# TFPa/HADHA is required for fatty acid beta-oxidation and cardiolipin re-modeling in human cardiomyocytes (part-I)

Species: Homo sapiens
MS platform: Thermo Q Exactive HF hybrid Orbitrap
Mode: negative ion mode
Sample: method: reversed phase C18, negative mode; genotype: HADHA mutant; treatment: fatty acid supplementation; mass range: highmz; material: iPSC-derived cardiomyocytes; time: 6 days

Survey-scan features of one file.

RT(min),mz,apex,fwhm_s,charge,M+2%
0.62,1538.9845,3.2e4,2,1,13
0.63,1911.2325,2.5e4,2,1,106
0.63,1875.2559,3.7e4,2,1,72
0.63,1560.0252,2.8e4,2,1,52
0.63,1535.9811,7.0e4,3,1,80
0.63,1546.0098,2.4e4,2,1,50
1.20,1416.8347,3.3e4,2,1,33
1.21,1438.8162,4.2e4,2,1,34
3.11,1465.9856,2.0e4,2,1,-
3.11,1241.7320,1.8e4,2,1,-
3.11,1666.2769,1.7e4,2,1,50
3.11,1389.9958,1.7e4,2,1,41
3.11,1262.0435,1.6e4,2,1,36
3.11,1217.7702,1.6e4,2,1,-
3.11,1590.2860,1.5e4,2,1,60
3.11,1278.0138,8.9e4,2,1,42
3.11,1284.0313,7.4e4,2,1,36
3.11,1202.0289,7.3e4,2,1,35
3.11,1360.0181,5.7e4,2,1,39
3.11,1366.0373,2.9e4,2,1,45
3.11,1584.2678,2.8e4,2,1,53
3.11,1295.9869,2.8e4,2,1,68
3.11,1442.0266,2.0e4,2,1,43
3.11,1377.9897,2.0e4,2,1,103
3.11,1502.2641,1.9e4,2,1,53
3.11,1508.2837,1.7e4,1,1,54
3.11,1324.0256,2.6e4,2,1,45
3.11,1318.0075,2.1e4,2,1,34
3.11,1383.9769,1.9e4,2,1,47
3.11,1213.9845,1.6e4,2,1,71
3.12,1242.0209,1.8e4,2,1,33
3.32,1247.3235,3.0e4,1,1,22
3.32,1517.4998,2.5e4,1,1,42
3.32,1223.5619,1.6e4,3,-,-
3.34,1219.6558,3.8e4,2,1,41
3.35,1871.7615,5.6e4,2,1,79
3.35,1785.7240,2.4e4,3,-,-
3.35,1787.7282,1.7e4,3,1,-
3.35,1209.5456,3.3e4,3,1,40
3.35,1247.3235,3.1e4,1,1,22
3.35,1786.7278,2.9e4,3,-,-
3.35,1517.5007,2.5e4,1,1,42
3.36,1224.5651,1.6e4,2,-,-
3.36,1215.6299,5.7e4,2,1,45
3.63,1612.0096,2.8e4,2,1,77
3.63,1636.0121,1.7e4,2,1,73
3.63,1590.0261,2.3e4,2,1,47
3.63,1585.9964,4.3e4,2,1,77
3.63,1561.9972,3.9e4,2,1,-
3.63,1540.0149,3.6e4,2,1,44
3.68,1250.7114,6.0e4,2,1,-
3.68,1225.6639,3.6e4,2,-,-
3.68,1271.6891,2.3e4,2,1,33
3.68,1227.6650,2.1e4,2,1,16
3.68,1331.7134,1.7e4,2,1,33
3.69,1249.7082,7.5e4,2,-,-
3.69,1226.6672,2.4e4,2,-,-
3.73,1213.7466,2.9e4,2,1,29
3.75,1835.6488,1.9e4,2,1,-
3.75,1472.8490,3.3e4,2,2,-
3.76,1277.6748,3.3e4,3,-,-
3.76,1241.6773,2.2e4,2,-,-
3.76,1472.3478,1.9e4,3,-,-
3.76,1318.6895,1.6e4,3,-,-
3.77,1294.6500,3.5e4,3,1,52
3.77,1269.6222,1.9e4,3,1,-
3.77,1616.0492,1.8e4,2,1,52
3.77,1373.6835,1.7e4,3,1,-
3.77,1337.6994,4.1e4,3,1,31
3.77,1271.6641,3.0e4,3,1,-
3.77,1253.6333,1.8e4,3,1,-
3.77,1236.6840,9.8e4,2,1,32
3.77,1291.6746,5.5e4,3,1,69
3.77,1323.6839,1.7e4,3,1,37
3.77,1258.6724,1.6e4,3,-,-
3.77,1971.2136,1.5e4,2,-,-
3.78,1301.7013,5.7e4,2,1,27
3.78,1249.6812,5.0e4,2,1,22
3.78,1994.2144,4.7e4,2,1,70
3.78,1640.0452,4.6e4,2,1,49
3.78,1231.6530,4.4e4,2,1,-
3.78,1972.2288,4.3e4,2,1,54
3.78,1331.6856,3.0e4,2,1,48
3.78,1278.6788,2.7e4,3,1,40
3.78,1397.7236,2.6e4,2,1,30
3.78,1313.6544,2.5e4,3,1,52
3.78,1516.8416,2.4e4,2,1,40
3.78,1207.6277,2.1e4,3,-,-
3.78,1353.6717,1.6e4,3,-,-
3.78,1319.6935,1.6e4,3,1,-
3.78,1638.0340,1.5e4,3,1,-
3.78,1351.6179,1.5e4,2,1,-
3.78,1662.0295,3.3e4,2,1,56
3.78,1267.6254,2.1e4,3,1,-
3.84,1513.9949,3.4e4,2,1,-
3.85,1516.0037,1.9e4,2,1,-
3.85,1564.0118,1.1e5,2,1,-
3.85,1492.0149,3.6e4,2,1,42
3.85,1671.9862,2.4e4,2,1,-
3.85,1621.9682,2.1e4,2,1,94
3.85,1259.7279,2.1e4,2,1,29
3.85,1699.0100,1.8e4,3,1,-
3.85,1648.9886,1.8e4,3,1,-
3.86,1593.0488,1.1e5,2,-,-
3.86,1614.0274,1.0e5,2,1,-
3.86,1646.0193,1.9e4,2,1,-
3.86,1696.0357,1.7e4,2,1,-
3.88,1640.0449,4.2e4,4,1,66
3.89,1644.0802,2.9e4,2,-,-
3.89,1666.0622,2.5e4,2,1,69
3.89,1646.0977,1.6e4,2,1,-
3.90,1645.0853,3.3e4,2,-,-
3.90,1701.0232,2.4e4,4,-,-
3.90,1518.0295,5.2e4,2,1,48
3.90,1674.0107,4.2e4,3,1,-
3.90,1698.0473,3.4e4,2,1,44
3.90,1540.0105,3.2e4,3,1,-
3.90,1638.0274,2.7e4,2,1,-
3.91,1706.9771,2.3e4,2,-,-
3.91,1634.0027,2.1e4,2,-,-
3.91,1682.9466,1.6e4,3,-,-
3.91,1726.0360,1.6e4,4,-,-
3.91,1670.0111,3.8e4,2,1,-
3.91,1724.0241,2.3e4,3,1,-
3.92,1623.9839,1.1e5,2,1,79
3.92,1588.0076,7.9e4,2,1,-
3.92,1663.9985,3.0e4,2,1,-
3.92,1384.9207,2.4e4,2,1,61
3.92,1635.0094,2.1e4,2,-,-
3.92,1752.0177,1.6e4,2,-,-
3.92,1651.0053,7.9e4,2,-,-
3.92,1580.0331,6.4e4,2,1,56
3.92,1730.0408,3.8e4,2,1,49
3.92,1642.0249,3.5e4,2,1,39
3.92,1612.0038,2.8e4,3,1,-
3.92,1583.0057,2.4e4,2,1,-
3.92,1707.9719,2.0e4,3,1,-
3.92,1235.7273,2.0e4,3,-,-
3.92,1609.9893,1.8e4,2,1,-
3.92,1754.0313,1.7e4,2,1,67
3.92,1579.0260,1.6e4,2,-,-
3.92,1602.0096,4.6e4,3,1,60
3.92,1702.0428,3.1e4,7,-,-
3.92,1705.9678,2.3e4,2,-,-
3.92,1685.9729,2.3e4,3,1,-
3.92,1645.9678,2.2e4,2,1,-
3.92,1733.0059,1.8e4,2,-,-
3.92,1746.0089,1.5e4,2,1,91
3.93,1407.0092,3.6e4,2,1,44
3.95,1710.9832,3.0e4,5,-,-
3.95,1676.0239,5.8e4,3,1,-
3.95,1709.9782,3.2e4,6,-,-
3.95,1493.0084,3.1e4,2,1,41
3.95,1711.9922,2.9e4,3,-,-
3.97,1881.9785,2.9e4,3,-,-
3.97,1760.0087,8.2e4,2,1,59
3.97,1823.0138,8.0e4,3,1,43
3.97,1688.0108,5.9e4,2,1,-
3.97,1691.0375,4.5e4,2,-,-
3.97,1835.9956,4.0e4,2,1,79
3.97,1734.0312,3.5e4,3,1,108
3.97,1877.9825,3.2e4,2,1,102
3.97,1703.0493,3.1e4,6,-,-
3.97,1859.9762,1.9e4,3,-,-
3.97,1918.0031,1.8e4,2,1,93
3.97,1782.9983,1.8e4,3,-,-
3.97,1924.0104,1.5e4,5,1,-
3.97,1666.0300,1.1e5,2,1,-
3.97,1795.9833,1.0e5,2,1,87
3.97,1753.9942,3.4e4,2,1,78
3.97,1713.0091,2.9e4,3,-,-
3.97,1817.9795,2.9e4,3,1,-
3.97,1896.0196,2.7e4,2,1,56
3.97,1609.0385,2.5e4,2,1,45
3.97,1853.9420,2.0e4,2,1,90
3.97,1902.0391,4.7e4,2,1,65
3.97,1814.0175,4.7e4,2,1,77
3.97,1842.0124,4.4e4,3,1,67
3.97,1551.9947,2.2e4,2,1,48
3.97,1771.9684,2.1e4,2,1,92
3.97,1882.9766,1.9e4,4,-,-
3.97,1875.9607,1.7e4,2,1,-
3.97,1900.9865,1.6e4,3,-,-
3.97,1872.9880,1.5e4,2,1,104
3.98,1845.0086,2.3e4,6,-,-
3.98,1860.9742,1.5e4,4,-,-
3.98,1448.9458,2.5e4,2,1,-
3.98,1782.0040,1.9e4,3,-,-
3.98,1871.9809,1.6e4,2,-,-
3.99,1470.9269,3.4e4,2,1,-
3.99,1714.0262,9.0e4,3,1,-
3.99,1678.0409,6.6e4,6,1,-
4.00,1786.0342,3.8e4,3,-,-
4.00,1862.0021,1.9e4,4,1,97
4.00,1846.0460,6.5e4,2,1,-
4.00,1840.0277,2.2e4,2,1,-
4.00,1883.9896,1.9e4,3,1,53
4.00,1906.9943,1.7e4,6,1,82
4.01,1496.9404,2.3e4,2,1,-
4.02,1848.0142,9.5e4,3,1,-
